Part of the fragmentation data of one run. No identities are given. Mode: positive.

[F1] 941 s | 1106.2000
strong (>30%): 863.2675 846.2610 862.2600 845.2971
medium (5-30%): 958.6062 1087.4773 844.0387 974.3271 1088.5308 956.6179

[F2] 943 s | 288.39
strong (>30%): 116.9525 173.0178 130.9932
medium (5-30%): 87.9739 105.9588
weak (<5%): 175.1410

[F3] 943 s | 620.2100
strong (>30%): 555.4517
medium (5-30%): 474.7691
weak (<5%): 556.6514

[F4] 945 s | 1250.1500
strong (>30%): 1007.4276 1006.4559 1005.3696
medium (5-30%): 989.2964 1188.2120 1117.7500 1110.5195 945.4850 1122.8102 1232.4058

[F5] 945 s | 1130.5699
strong (>30%): 1085.4928 1086.5228
medium (5-30%): 1095.5475 1111.4137 1084.6846 1087.5564 1101.4917 1096.5410 1112.4899 1102.4653

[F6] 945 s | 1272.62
strong (>30%): 1168.5549 1228.4996 1210.4771
medium (5-30%): 1169.6370 1182.6285 1142.5013 1229.5784 1136.6384 1254.3335 1227.2832

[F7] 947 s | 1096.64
strong (>30%): 969.5273 1052.5771 1053.5081 970.6254 1051.9749
medium (5-30%): 1078.6547 1079.6497 779.4436 851.3866 1068.3999

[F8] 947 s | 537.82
strong (>30%): 462.1720 244.1825 481.1405 523.9561 398.2092
medium (5-30%): 473.2119 481.8426 521.8635 528.3479 447.9306

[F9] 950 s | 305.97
strong (>30%): 288.1843 287.1425 269.9094 262.3065
medium (5-30%): 193.1295 174.1516 189.0486 235.0094 223.0149 179.1133

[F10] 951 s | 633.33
strong (>30%): 462.3578 576.2082
medium (5-30%): 623.3856 429.7096 581.7516 610.3581 487.1239 469.9171 507.3705 616.5766

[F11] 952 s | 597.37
strong (>30%): 553.3431 538.2871
medium (5-30%): 551.3185 579.4123 537.2228 554.3344 509.5121

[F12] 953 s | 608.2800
strong (>30%): 572.8461 540.7747 579.9512 589.4758 578.2807 590.5134 534.6561 543.0495
medium (5-30%): 566.5535 562.6091

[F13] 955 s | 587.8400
strong (>30%): 515.3510 522.8090 564.7287 389.3241 579.0844 568.4481 514.5480 443.9116 580.0228
medium (5-30%): 578.0203

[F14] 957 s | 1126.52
strong (>30%): 1082.5459 1083.4833 1108.4739 1081.7764 1098.5450
medium (5-30%): 1099.4885 882.2994 1092.3918 881.3235 1107.3969

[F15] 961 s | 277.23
strong (>30%): 149.1048 135.0199 259.2463 121.0688 163.0416 241.1775
medium (5-30%): 195.0982 106.9682 235.2886 92.9725

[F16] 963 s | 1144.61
strong (>30%): 1099.4302 1100.5398 1109.5475
medium (5-30%): 1101.5109 1125.4694 1110.5494 1126.4646 1115.4865 1116.4926 1011.3818

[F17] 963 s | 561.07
strong (>30%): 462.1234
medium (5-30%): 551.5925 244.0724 463.3143 444.3363 552.2803 532.1072
weak (<5%): 547.2874 429.1822 546.6235

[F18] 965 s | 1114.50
strong (>30%): 1070.5048 1071.4332 985.4980 1086.4850 1069.7902
medium (5-30%): 1087.5902 1096.4069 1097.4313 1080.5344 885.4459

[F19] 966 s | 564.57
strong (>30%): 542.5654 554.9139 543.3686 504.5505
medium (5-30%): 464.2083 534.1199 548.3995 541.8530 413.1617 532.8936

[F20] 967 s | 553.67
strong (>30%): 535.3989 517.3888 462.0994
medium (5-30%): 244.1048 544.7456 444.3421 447.1860 448.2847 463.2369 518.4224

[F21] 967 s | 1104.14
strong (>30%): 861.3021 860.2739 972.1744 859.0612
medium (5-30%): 956.6721 957.7345 1085.5094 1086.5828 972.8601 843.2946

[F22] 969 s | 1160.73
strong (>30%): 1013.6921 1116.5143 1014.7325 1115.5071 1141.4397
medium (5-30%): 1117.4869 1142.4993 1126.5880 1015.6853 1132.4749

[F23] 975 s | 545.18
strong (>30%): 462.1830 244.1452 405.2578
medium (5-30%): 530.7625 488.2099 463.1547 414.1118 444.3473 245.2690 522.3279

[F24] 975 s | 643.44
strong (>30%): 599.3557
medium (5-30%): 570.3328 600.4519 597.3571 569.4130 611.3795 571.3686 583.3480

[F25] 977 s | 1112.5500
strong (>30%): 1067.3667 1068.4736
medium (5-30%): 1093.4329 1069.5304 1083.3796 1094.4351 979.5214 1084.4713
weak (<5%): 1049.4971

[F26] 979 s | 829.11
strong (>30%): 737.2274 736.4286
medium (5-30%): 769.2472 811.4674 665.2574 611.5870 770.0251 709.1244 579.5646 737.9700

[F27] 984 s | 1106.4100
strong (>30%): 863.2350 1062.4091 974.3866 1088.3379 1078.4133
medium (5-30%): 877.3176 1063.4299 845.4531 861.4404 1087.7307

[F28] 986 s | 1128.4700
strong (>30%): 1084.5128 1085.5583 1100.5028
medium (5-30%): 1110.4473 1083.7704 1094.5720 1101.5768 1111.4525 996.5005 1095.6604

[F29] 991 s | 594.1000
strong (>30%): 575.2133 576.1709 584.4427 396.7308 340.0423 536.8990 535.4008 558.3778 549.5082 503.9781

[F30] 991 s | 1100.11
strong (>30%): 953.6716 954.5256 1055.6028 1056.6010 1054.6301
medium (5-30%): 968.5703 1071.5057 1082.5082 857.3914 1081.3463

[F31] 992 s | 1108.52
strong (>30%): 1064.4156 1065.4612 864.3081
medium (5-30%): 863.2719 976.4142 1090.3645 865.3875 975.3510 763.2605 846.3649

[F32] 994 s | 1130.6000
strong (>30%): 1085.4875 1086.5139
medium (5-30%): 1101.4342 1111.4912 1087.5135 1095.6090 1102.4617 1112.4419 997.4784
weak (<5%): 1094.9641

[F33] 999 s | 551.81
strong (>30%): 462.1466
medium (5-30%): 244.0923 444.1934 463.2705 494.6912
weak (<5%): 412.2300 321.0956

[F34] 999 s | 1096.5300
strong (>30%): 1052.4202 1053.4407
medium (5-30%): 1068.4022 1078.4969 1069.5856 976.4631 867.3856 1079.4181 977.4578
weak (<5%): 1024.3568

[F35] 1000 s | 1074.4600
strong (>30%): 1046.4214 1056.3201 627.2344 845.4731 844.4542
medium (5-30%): 1055.6479 626.6242 728.1761 1030.3392
weak (<5%): 800.1907

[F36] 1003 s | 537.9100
strong (>30%): 523.7488
medium (5-30%): 448.1571 528.7479 420.2312 487.3402 514.6112

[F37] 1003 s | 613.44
strong (>30%): 569.3071 567.2451
medium (5-30%): 539.3926 540.2726 595.3175 570.3320 553.3192

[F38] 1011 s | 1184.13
strong (>30%): 1125.5358 1124.7361
medium (5-30%): 1103.4240 1123.4625 1126.5934 1102.5114

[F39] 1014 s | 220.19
strong (>30%): 205.0616 141.9798
medium (5-30%): 203.1207 91.8779 204.0251 127.9004 218.1557 193.1271

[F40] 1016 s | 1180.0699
strong (>30%): 1122.6295
medium (5-30%): 1121.2760 1142.4231 935.4719 1099.5741 1162.0065 1140.0458 1136.1903 936.3331 1063.4011

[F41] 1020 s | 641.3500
strong (>30%): 597.3169
medium (5-30%): 609.2578 567.2968 568.2895 595.3523 581.4022 598.3284
weak (<5%): 565.4847

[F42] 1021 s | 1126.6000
strong (>30%): 1081.4430 1082.4960
medium (5-30%): 1107.4569 1083.5007 993.4697 1097.4714 1108.4490 1063.4033
weak (<5%): 982.2255 780.3623

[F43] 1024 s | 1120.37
strong (>30%): 1076.4784 877.3571
medium (5-30%): 859.3307 1102.3442 1077.3927 876.5159 988.3475 858.4860 931.1915 875.4171

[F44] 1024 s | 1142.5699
strong (>30%): 1098.5153 1099.5172 1123.4768 1124.4863 1114.5552
medium (5-30%): 1097.6053 1115.5042 1108.5774 1125.4791 1109.5826

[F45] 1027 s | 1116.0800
strong (>30%): 1070.4873 1071.4397
medium (5-30%): 1086.5217 985.4491 1069.5862 1096.4509 873.4728 1072.5131 872.7787 1087.5493

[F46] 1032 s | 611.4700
strong (>30%): 567.3445
medium (5-30%): 537.3254 538.3284 565.3221 568.4888 551.3931
weak (<5%): 579.3480

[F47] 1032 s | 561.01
strong (>30%): 462.1581 551.6079 463.2111
medium (5-30%): 244.1857 532.2681 552.3405 546.9434 461.5086 444.2583 464.2464

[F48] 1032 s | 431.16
strong (>30%): 413.3471
medium (5-30%): 184.0588 416.4243 402.3080 395.3710 268.1924 125.8406 254.8932 403.2768 368.6532

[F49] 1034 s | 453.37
strong (>30%): 435.2288 366.3967
medium (5-30%): 348.1940
weak (<5%): 227.2233

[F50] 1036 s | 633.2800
strong (>30%): 589.1049 515.3217 559.2411
weak (<5%): 557.2672

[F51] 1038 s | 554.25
strong (>30%): 462.1519
medium (5-30%): 244.2236 463.2453 494.3924 444.1812 509.3773 539.5898 415.2982 536.3704 495.4177

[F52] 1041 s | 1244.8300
strong (>30%): 633.1516 634.2385
medium (5-30%): 515.2936 559.1974 589.2463 516.3308 590.2477
weak (<5%): 560.3423

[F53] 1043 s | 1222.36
strong (>30%): 1177.7994 1157.2343 959.2096 1158.2532 977.5305 1075.4778 1178.6440 1045.9470 978.4813 1189.4132

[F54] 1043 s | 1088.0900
strong (>30%): 845.5631 844.8385
medium (5-30%): 641.1785 1060.5516 859.4767 1070.4144 941.4276 1052.4224 1069.4723 843.4635

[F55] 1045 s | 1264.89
strong (>30%): 655.2289 537.3709
medium (5-30%): 1021.3630 1020.7089 611.4285 1205.7278 581.2444 1136.8512 1233.7579 1246.1794

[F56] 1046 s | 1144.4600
strong (>30%): 1099.5334 1100.5433
medium (5-30%): 1125.5294 1115.3853 1101.6031 1098.8519 1116.3997 1109.5380 1126.4377 1011.4441

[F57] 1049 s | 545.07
strong (>30%): 448.1134 462.1301 244.0838
medium (5-30%): 463.1409 449.1019 488.1931 530.7950 405.3329 478.4955 444.2299

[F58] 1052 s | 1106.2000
strong (>30%): 862.3306 861.3719
medium (5-30%): 860.3251 1087.3260 863.3540 974.0378
weak (<5%): 1077.5963 958.8696

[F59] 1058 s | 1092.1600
strong (>30%): 848.3530 847.5099
medium (5-30%): 846.5424 1073.2167

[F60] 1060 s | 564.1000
strong (>30%): 541.8345 542.5582 554.9762
medium (5-30%): 555.9098 533.0534
weak (<5%): 496.3163 533.9550

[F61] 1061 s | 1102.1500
strong (>30%): 955.7317 956.7135 859.3418 954.7449
medium (5-30%): 1074.4626 988.4896 989.3030 953.6451 1057.1586 1056.2567

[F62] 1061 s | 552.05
strong (>30%): 462.1443
medium (5-30%): 244.1760 444.2460 463.1168 537.6179 495.2213
weak (<5%): 412.1920

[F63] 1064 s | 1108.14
strong (>30%): 863.5624 864.4811 862.4888
medium (5-30%): 1064.5212 861.6052 563.8260 1089.1781 1079.5126 1090.2932
weak (<5%): 1007.5149

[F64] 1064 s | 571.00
strong (>30%): 549.0095 561.9518
medium (5-30%): 549.8698 540.0532 562.8499

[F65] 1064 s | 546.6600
strong (>30%): 462.1819 463.1197 464.1056 244.0666
medium (5-30%): 531.8278 405.9526 314.8705 245.1923 536.9120 465.0093

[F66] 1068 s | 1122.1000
strong (>30%): 571.1086 1078.5017
medium (5-30%): 878.5508 877.2588 989.3942 860.2797 1104.3463 859.3448 877.9340 1077.4941

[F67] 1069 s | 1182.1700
strong (>30%): 1124.3472
medium (5-30%): 1116.2438 1116.9362 1035.4742 1037.7438 618.7172 1164.5884 1145.8311 1137.5120 897.0146

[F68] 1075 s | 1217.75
strong (>30%): 1071.7900 1072.8406
medium (5-30%): 1070.9524 973.4817 1070.1063
weak (<5%): 1090.6462

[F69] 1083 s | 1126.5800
strong (>30%): 1081.5568 1082.5079
medium (5-30%): 1107.4967 1083.4589 1080.8644 1097.5629 1108.5220 993.3877 780.3224
weak (<5%): 1063.5168

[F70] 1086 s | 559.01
strong (>30%): 462.1220
medium (5-30%): 244.1037 463.2572 444.1943 502.3949
weak (<5%): 544.8407

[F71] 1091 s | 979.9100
strong (>30%): 961.4041 833.6256 929.3325 958.1754 941.4021 879.5951 921.7075 595.3848 907.0476 937.7391

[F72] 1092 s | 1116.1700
strong (>30%): 969.7579 873.3934 988.5883 970.6945
medium (5-30%): 989.7023 968.9099
weak (<5%): 1098.5336 842.5792 1057.6483

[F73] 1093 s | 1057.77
strong (>30%): 911.8304 911.2236 912.7924

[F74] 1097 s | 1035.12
strong (>30%): 977.6179
medium (5-30%): 999.5870 976.4302 673.1339 889.0320 587.7194 1002.7209 996.7729 802.4344 995.9086

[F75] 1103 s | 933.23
strong (>30%): 900.5154 787.6117 889.7247 654.4767 855.6913 861.3508 721.3655 782.4274 915.7079
medium (5-30%): 773.4684

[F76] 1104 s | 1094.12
strong (>30%): 1035.2843 977.7476 1076.6770 1035.8967 779.3640 947.3491 1036.6991 1057.4600
medium (5-30%): 962.8154 851.5104

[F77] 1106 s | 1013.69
strong (>30%): 886.5367 867.4210
medium (5-30%): 885.8973 740.6724

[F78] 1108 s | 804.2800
strong (>30%): 765.5867 520.4626 785.6730 508.1742 759.7429 643.1461 767.3990 526.4689 674.1571 634.4664

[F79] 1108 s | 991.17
strong (>30%): 844.5627 946.3450 972.7042 929.5050 869.7772 873.7372 917.1316 931.8177 875.3505 871.8763

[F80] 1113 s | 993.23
strong (>30%): 847.6967 974.4227 549.6978 743.5353 910.0637 613.6163
medium (5-30%): 973.6033 647.2183 960.2155 960.8162

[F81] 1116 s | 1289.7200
strong (>30%): 1143.8226 1162.7916 1144.8024
medium (5-30%): 1142.9948 1161.8973 1231.8804 1016.6710 1141.9501
weak (<5%): 1229.8090 1230.7466

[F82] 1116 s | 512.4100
strong (>30%): 416.0580 434.9460 493.3886 480.3576 230.2379 357.2895 265.1611 449.5456 481.5013 494.3705

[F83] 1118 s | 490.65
strong (>30%): 455.4409 472.4577 458.4760 462.2198 233.9895 257.0381 447.4378 410.3272 243.0989 193.9780

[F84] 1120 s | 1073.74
strong (>30%): 945.5895 926.6144
medium (5-30%): 946.5897 944.6487 927.5624 925.7815 799.6075

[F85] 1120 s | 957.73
strong (>30%): 810.6743 811.6575
medium (5-30%): 809.8389

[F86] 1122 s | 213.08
strong (>30%): 195.0801
medium (5-30%): 152.9767 124.9903 185.0403 181.0049 112.9893 177.0673 96.9133 95.0987 145.1559

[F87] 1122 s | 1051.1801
strong (>30%): 914.7119 1018.5676
medium (5-30%): 905.7427 933.3221 1006.6920 1032.8831 633.3198 795.1475 378.4395 772.1786

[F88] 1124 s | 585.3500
strong (>30%): 567.3320 549.5337
medium (5-30%): 513.4035 531.4404 487.3532 539.3983 373.2887 548.7188

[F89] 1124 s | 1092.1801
strong (>30%): 945.6866 946.6160
medium (5-30%): 944.9204 848.3899 1073.5048
weak (<5%): 847.3113

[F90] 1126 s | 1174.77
strong (>30%): 1027.6923 1028.7316
medium (5-30%): 1060.5746 1029.7665 1061.7665

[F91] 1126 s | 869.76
strong (>30%): 836.6903
medium (5-30%): 681.5674 680.5402 850.5516 741.4602 837.7650 552.5151 558.4243 556.4521 611.4597

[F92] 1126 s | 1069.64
strong (>30%): 942.5063 923.6367
medium (5-30%): 924.8303 796.7537 923.0020

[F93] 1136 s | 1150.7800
strong (>30%): 1005.7463
medium (5-30%): 1003.7260 1004.9298

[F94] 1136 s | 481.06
strong (>30%): 463.0511 467.0300 382.3596 479.2831 152.0518 410.9200 465.4589 324.9327 253.1135 385.4056

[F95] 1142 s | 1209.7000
strong (>30%): 1063.8137 1064.7822
medium (5-30%): 1151.8369 1062.8665 1151.1558

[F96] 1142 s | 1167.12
strong (>30%): 1019.6250 1021.6262 1020.5969 1018.9434
medium (5-30%): 1108.4274 1135.2114 1127.3385 1138.0565 1149.6276 415.3868

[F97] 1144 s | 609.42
strong (>30%): 536.3490 565.3147 591.3242 533.3638
medium (5-30%): 563.4014 549.2538

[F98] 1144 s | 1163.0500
strong (>30%): 1015.7013 1014.6720 1034.5724
medium (5-30%): 1016.7628 1035.5704 1105.5887 1101.6340 1144.7067 1103.3555 1057.6550

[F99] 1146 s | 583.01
strong (>30%): 509.7859 509.0682 565.9433 538.3060 502.8836
medium (5-30%): 566.6733 377.9881 571.8199 564.4086 220.9798

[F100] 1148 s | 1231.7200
strong (>30%): 1085.7535
medium (5-30%): 1084.8994 1086.7928 1083.7919
weak (<5%): 1118.6650

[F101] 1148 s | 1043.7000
strong (>30%): 897.5802 745.4880
medium (5-30%): 898.6191 599.4749 746.5621

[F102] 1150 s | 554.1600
strong (>30%): 535.4410 481.4171 515.1655 536.3773 507.5696 544.7554 479.5005 511.4628 433.4827 471.6604

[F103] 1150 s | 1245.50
strong (>30%): 1118.6617 1099.6395
medium (5-30%): 1117.8411 1097.6145 1116.6693 972.5970 1098.7692

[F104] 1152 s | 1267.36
strong (>30%): 1209.7810 1121.7749
medium (5-30%): 1209.1725 1207.7087 1122.8669 1231.5295 1120.7987
weak (<5%): 1119.7240

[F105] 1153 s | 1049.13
strong (>30%): 899.7865 901.4713 1017.7036 932.5116
medium (5-30%): 1030.9583 517.5154 729.3150 1031.8239 956.4952 552.7949

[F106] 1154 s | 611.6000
strong (>30%): 567.3158
medium (5-30%): 538.3964 537.2666 565.3309 593.4058 552.4075 568.3517 551.3386 535.3805

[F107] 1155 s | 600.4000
strong (>30%): 583.3029
medium (5-30%): 582.5819 415.0099 581.3917 496.5300 541.4773 300.9944 475.2367 526.9999 486.7452

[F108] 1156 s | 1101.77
strong (>30%): 955.6687 803.5601 956.7327
medium (5-30%): 804.5494 657.4515 857.2848

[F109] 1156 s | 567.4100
strong (>30%): 494.3129 421.3991 495.2994
medium (5-30%): 422.3542 476.3695 493.5751 538.2681 479.3486 507.3704 407.2877

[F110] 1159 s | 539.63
strong (>30%): 371.2675 301.0617 495.1712 256.9471 176.9763
medium (5-30%): 451.0763 370.6652 220.9425 353.0037 283.2007

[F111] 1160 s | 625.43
strong (>30%): 581.3412
medium (5-30%): 551.3846 579.4013 607.1690 552.3693 565.3531
weak (<5%): 593.3396 582.4186

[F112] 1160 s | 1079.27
strong (>30%): 933.6189 1045.6252 931.4813 607.5060 1047.7638 645.6744 907.2727 1028.3167
medium (5-30%): 898.6217 1010.1285

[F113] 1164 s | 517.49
strong (>30%): 349.3201 350.3106 473.5566 474.4760 499.3424
medium (5-30%): 443.7568 331.2626 498.4379 381.1377 385.3376

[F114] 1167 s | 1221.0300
strong (>30%): 1073.7200 1159.6700
medium (5-30%): 1161.8655 1074.8392 1072.8618 1160.7838 1201.9404

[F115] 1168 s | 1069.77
strong (>30%): 923.7273 924.6738
medium (5-30%): 923.0519

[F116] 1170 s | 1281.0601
strong (>30%): 1161.5150 1133.8212 1221.8124 1152.5211 995.5425 1173.4883
medium (5-30%): 1244.0601 1159.8967 1261.9913 1233.2911

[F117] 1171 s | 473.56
strong (>30%): 458.3854 445.3800 305.2606 429.4656 459.5238 455.2664
medium (5-30%): 456.2268 404.8188 287.2804 440.2006

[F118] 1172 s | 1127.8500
strong (>30%): 981.8507 982.7145 981.2250
medium (5-30%): 1095.6354

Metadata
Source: Okeania lorea
Mass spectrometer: LTQ Advantage Max spectrometer
Study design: Cyanobacterial samples identified as Okeania lorea were analysed by LC-MS/MS for GNPS molecular networking.
Sample: method: LTQ Advantage Max
Project: Cyanobacteria, Okeania lorea
MassIVE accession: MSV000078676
